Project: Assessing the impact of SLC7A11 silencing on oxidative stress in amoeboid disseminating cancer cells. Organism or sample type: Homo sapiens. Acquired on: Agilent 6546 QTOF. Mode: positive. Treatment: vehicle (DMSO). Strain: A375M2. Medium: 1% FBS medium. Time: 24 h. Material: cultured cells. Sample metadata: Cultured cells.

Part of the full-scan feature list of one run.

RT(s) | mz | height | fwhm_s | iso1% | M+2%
619 | 269.110 | 1.1e4 | 8 | - | -
619 | 258.880 | 1.1e4 | 23 | - | -
619 | 218.888 | 9.7e3 | 36 | - | -
619 | 456.823 | 9.5e3 | 25 | - | -
619 | 340.176 | 9.1e3 | 6 | - | -
619 | 242.915 | 8.8e3 | 35 | - | -
619 | 282.890 | 8.7e3 | 8 | - | -
619 | 450.806 | 8.5e3 | 23 | - | -
619 | 652.407 | 7.4e3 | 4 | - | -
619 | 239.965 | 7.0e3 | 75 | - | -
619 | 304.884 | 6.8e3 | 25 | - | -
619 | 566.841 | 6.5e3 | 50 | - | -
619 | 854.157 | 6.3e3 | 4 | - | -
619 | 627.314 | 6.0e3 | 6 | - | -
619 | 371.989 | 5.7e3 | 7 | - | -
619 | 326.866 | 5.3e3 | 25 | - | -
619 | 320.850 | 5.1e3 | 26 | - | -
620 | 126.935 | 1.1e4 | 30 | - | -
620 | 453.339 | 9.5e3 | 6 | - | -
620 | 140.949 | 7.7e3 | 107 | - | -
620 | 1154.215 | 7.0e3 | 6 | - | -
620 | 854.080 | 7.0e3 | 6 | - | -
620 | 491.295 | 6.3e3 | 4 | - | -
620 | 943.307 | 5.8e3 | 10 | - | -
620 | 372.868 | 5.5e3 | 41 | - | -
620 | 264.897 | 5.4e3 | 5 | - | -
620 | 1028.882 | 5.2e3 | 4 | - | -
621 | 1065.661 | 1.8e4 | 7 | - | -
621 | 998.933 | 1.7e4 | 7 | - | -
621 | 999.060 | 1.4e4 | 6 | - | -
621 | 1141.566 | 1.3e4 | 8 | - | -
621 | 1065.464 | 1.2e4 | 8 | 107 | -
621 | 998.996 | 1.2e4 | 8 | - | -
621 | 999.122 | 1.1e4 | 8 | - | -
621 | 999.246 | 1.0e4 | 9 | - | -
621 | 999.308 | 1.0e4 | 3 | - | -
621 | 1065.394 | 9.0e3 | 8 | 160 | -
621 | 1238.927 | 8.7e3 | 4 | - | -
621 | 1229.455 | 8.4e3 | 8 | - | -
621 | 854.295 | 7.6e3 | 5 | - | -
621 | 1077.396 | 7.1e3 | 9 | - | -
621 | 940.352 | 7.1e3 | 7 | - | -
621 | 1229.382 | 6.6e3 | 9 | - | -
621 | 1229.229 | 6.4e3 | 6 | - | -
621 | 1028.787 | 6.0e3 | 6 | - | -
621 | 1065.996 | 5.9e3 | 7 | - | -
621 | 999.428 | 5.9e3 | 5 | - | -
621 | 1065.264 | 5.6e3 | 5 | 305 | -
621 | 1067.133 | 5.4e3 | 4 | - | -
622 | 1006.690 | 1.6e4 | 9 | - | -
622 | 1150.782 | 1.5e4 | 6 | - | -
622 | 1141.710 | 1.3e4 | 10 | - | -
622 | 1239.000 | 1.3e4 | 8 | - | -
622 | 1141.638 | 1.2e4 | 8 | - | -
622 | 1141.785 | 1.2e4 | 8 | - | -
622 | 999.183 | 1.2e4 | 8 | - | -
622 | 1065.864 | 1.0e4 | 9 | - | -
622 | 1065.793 | 9.4e3 | 9 | - | -
622 | 1085.587 | 9.4e3 | 9 | - | -
622 | 998.872 | 9.3e3 | 7 | - | -
622 | 1006.622 | 8.9e3 | 12 | 131 | -
622 | 1154.131 | 8.9e3 | 5 | - | -
622 | 1007.182 | 8.1e3 | 6 | - | -
622 | 1085.797 | 7.6e3 | 11 | - | -
622 | 1141.420 | 7.3e3 | 9 | 131 | -
622 | 1077.320 | 7.3e3 | 8 | - | -
622 | 1154.064 | 6.9e3 | 4 | - | -
622 | 1141.994 | 6.2e3 | 6 | - | -
622 | 1154.418 | 6.1e3 | 4 | - | -
622 | 1229.613 | 5.4e3 | 5 | - | -
622 | 940.280 | 5.3e3 | 4 | - | -
622 | 1163.219 | 5.2e3 | 7 | - | -
623 | 460.250 | 3.3e4 | 5 | 24 | -
623 | 1073.865 | 2.5e4 | 8 | - | -
623 | 1150.498 | 2.0e4 | 9 | - | -
623 | 1006.814 | 2.0e4 | 8 | - | -
623 | 1006.937 | 1.9e4 | 7 | - | -
623 | 1150.571 | 1.8e4 | 11 | - | -
623 | 1006.757 | 1.6e4 | 5 | - | -
623 | 1065.529 | 1.5e4 | 11 | - | -
623 | 1006.873 | 1.5e4 | 11 | - | -
623 | 1141.495 | 1.1e4 | 7 | - | -
623 | 1073.667 | 1.1e4 | 10 | 214 | -
623 | 1017.939 | 1.0e4 | 9 | - | -
623 | 1141.851 | 8.8e3 | 8 | - | -
623 | 1238.842 | 8.1e3 | 4 | - | -
623 | 947.882 | 7.9e3 | 11 | - | -
623 | 1152.277 | 7.7e3 | 5 | - | -
623 | 1085.527 | 7.6e3 | 12 | 101 | -
623 | 947.705 | 7.0e3 | 8 | - | -
623 | 947.822 | 7.0e3 | 5 | - | -
623 | 1018.062 | 6.6e3 | 7 | - | -
623 | 1163.059 | 6.6e3 | 11 | - | -
623 | 1085.724 | 6.5e3 | 7 | - | -
623 | 1229.534 | 6.1e3 | 6 | - | -
623 | 1087.190 | 6.0e3 | 16 | - | -
623 | 863.008 | 6.0e3 | 6 | - | -
623 | 1065.406 | 5.8e3 | 9 | 247 | -
623 | 1175.774 | 5.4e3 | 4 | - | -
623 | 1078.790 | 5.2e3 | 10 | - | -
623 | 1151.077 | 5.2e3 | 6 | - | -
623 | 1008.313 | 5.2e3 | 10 | - | -
624 | 1006.748 | 1.6e4 | 9 | - | -
624 | 1006.999 | 1.6e4 | 9 | - | -
624 | 1073.731 | 1.6e4 | 7 | 155 | -
624 | 392.145 | 1.5e4 | 7 | - | -
624 | 1150.353 | 1.3e4 | 10 | 119 | -
624 | 1007.065 | 1.2e4 | 10 | - | -
624 | 1239.227 | 9.4e3 | 13 | - | -
624 | 1239.083 | 9.3e3 | 11 | - | -
624 | 1152.140 | 8.9e3 | 8 | - | -
624 | 1075.326 | 8.6e3 | 11 | - | -
624 | 1163.283 | 8.3e3 | 10 | - | -
624 | 1075.599 | 7.2e3 | 12 | - | -
624 | 999.261 | 7.0e3 | 7 | - | -
624 | 1152.001 | 7.0e3 | 7 | 76 | -
624 | 1085.924 | 6.8e3 | 7 | - | -
624 | 947.592 | 6.5e3 | 10 | - | -
624 | 1238.913 | 6.5e3 | 6 | - | -
624 | 1017.810 | 6.4e3 | 9 | - | -
624 | 1154.281 | 6.3e3 | 4 | - | -
624 | 1162.920 | 6.2e3 | 10 | - | -
624 | 1077.128 | 6.0e3 | 6 | - | -
624 | 1153.854 | 5.5e3 | 10 | 114 | -
624 | 1152.349 | 5.5e3 | 8 | - | -
624 | 1077.063 | 5.2e3 | 10 | - | -
625 | 1150.641 | 2.2e4 | 8 | - | -
625 | 567.359 | 1.9e4 | 5 | - | -
625 | 1150.713 | 1.8e4 | 8 | - | -
625 | 1150.428 | 1.7e4 | 8 | 70 | -
625 | 1073.798 | 1.5e4 | 9 | 121 | -
625 | 1074.202 | 1.4e4 | 10 | - | -
625 | 1085.662 | 1.3e4 | 8 | - | -
625 | 1082.533 | 9.2e3 | 12 | - | -
625 | 1163.204 | 9.0e3 | 6 | - | -
625 | 295.113 | 8.9e3 | 10 | - | -
625 | 1163.151 | 8.4e3 | 9 | - | -
625 | 1073.599 | 8.4e3 | 10 | 244 | -
625 | 1163.134 | 8.4e3 | 8 | - | -
625 | 1075.465 | 8.1e3 | 12 | - | -
625 | 1162.992 | 8.0e3 | 11 | - | -
625 | 1085.598 | 7.9e3 | 9 | - | -
625 | 1085.466 | 7.2e3 | 7 | - | -
625 | 1007.246 | 7.1e3 | 6 | 80 | -
625 | 1159.362 | 7.0e3 | 13 | 88 | -
625 | 1239.308 | 7.0e3 | 7 | - | -
625 | 1014.808 | 6.8e3 | 10 | - | -
625 | 1083.736 | 6.6e3 | 8 | - | -
625 | 1162.849 | 6.4e3 | 6 | 127 | -
625 | 1017.868 | 6.3e3 | 11 | - | -
625 | 1085.397 | 6.1e3 | 6 | 129 | -
625 | 1164.631 | 6.0e3 | 4 | - | -
625 | 1018.122 | 5.7e3 | 8 | - | -
625 | 197.127 | 5.3e3 | 25 | - | -
626 | 362.188 | 3.2e4 | 5 | 42 | -
626 | 1082.268 | 1.5e4 | 10 | - | -
626 | 439.226 | 1.2e4 | 4 | - | -
626 | 1014.753 | 1.0e4 | 12 | - | -
626 | 1159.500 | 1.0e4 | 13 | - | -
626 | 1075.339 | 9.2e3 | 12 | - | -
626 | 1014.627 | 9.2e3 | 13 | - | -
626 | 1150.287 | 8.8e3 | 12 | 159 | -
626 | 947.644 | 8.5e3 | 11 | - | -
626 | 1075.396 | 8.2e3 | 10 | - | -
626 | 1065.331 | 7.8e3 | 13 | - | -
626 | 1152.424 | 7.4e3 | 8 | - | -
626 | 1252.534 | 6.8e3 | 6 | - | -
626 | 1159.277 | 6.7e3 | 5 | 119 | -
626 | 947.768 | 6.1e3 | 11 | - | -
626 | 1172.132 | 6.1e3 | 10 | - | -
626 | 1008.123 | 5.3e3 | 9 | - | -
627 | 1082.136 | 1.3e4 | 9 | - | -
627 | 1014.694 | 1.2e4 | 13 | - | -
627 | 1159.570 | 1.0e4 | 9 | - | -
627 | 1082.465 | 9.8e3 | 11 | - | -
627 | 1082.478 | 8.1e3 | 13 | - | -
627 | 1163.074 | 7.8e3 | 13 | - | -
627 | 978.387 | 7.4e3 | 5 | - | -
627 | 1094.130 | 7.3e3 | 6 | - | -
627 | 978.470 | 7.3e3 | 6 | - | -
627 | 1014.562 | 7.2e3 | 11 | 98 | -
627 | 1152.066 | 7.0e3 | 9 | - | -
627 | 1082.603 | 6.9e3 | 14 | - | -
627 | 1159.719 | 6.3e3 | 12 | - | -
627 | 1082.067 | 6.3e3 | 10 | 196 | -
627 | 1017.925 | 6.1e3 | 7 | - | -
627 | 171.111 | 6.1e3 | 4 | - | -
627 | 1067.333 | 5.4e3 | 9 | - | -
627 | 1248.607 | 5.3e3 | 10 | - | -
627 | 1076.793 | 5.2e3 | 8 | - | -
628 | 1094.003 | 7.5e3 | 6 | - | -
628 | 1248.690 | 7.5e3 | 9 | - | -
628 | 1082.002 | 7.3e3 | 13 | 165 | -
628 | 1248.760 | 6.2e3 | 6 | - | -
628 | 1014.941 | 6.0e3 | 11 | - | -
629 | 1082.200 | 1.1e4 | 12 | - | -
629 | 1159.427 | 1.0e4 | 13 | - | -
629 | 1082.415 | 9.7e3 | 5 | - | -
629 | 1159.711 | 6.9e3 | 11 | - | -
629 | 1159.291 | 6.6e3 | 11 | 120 | -
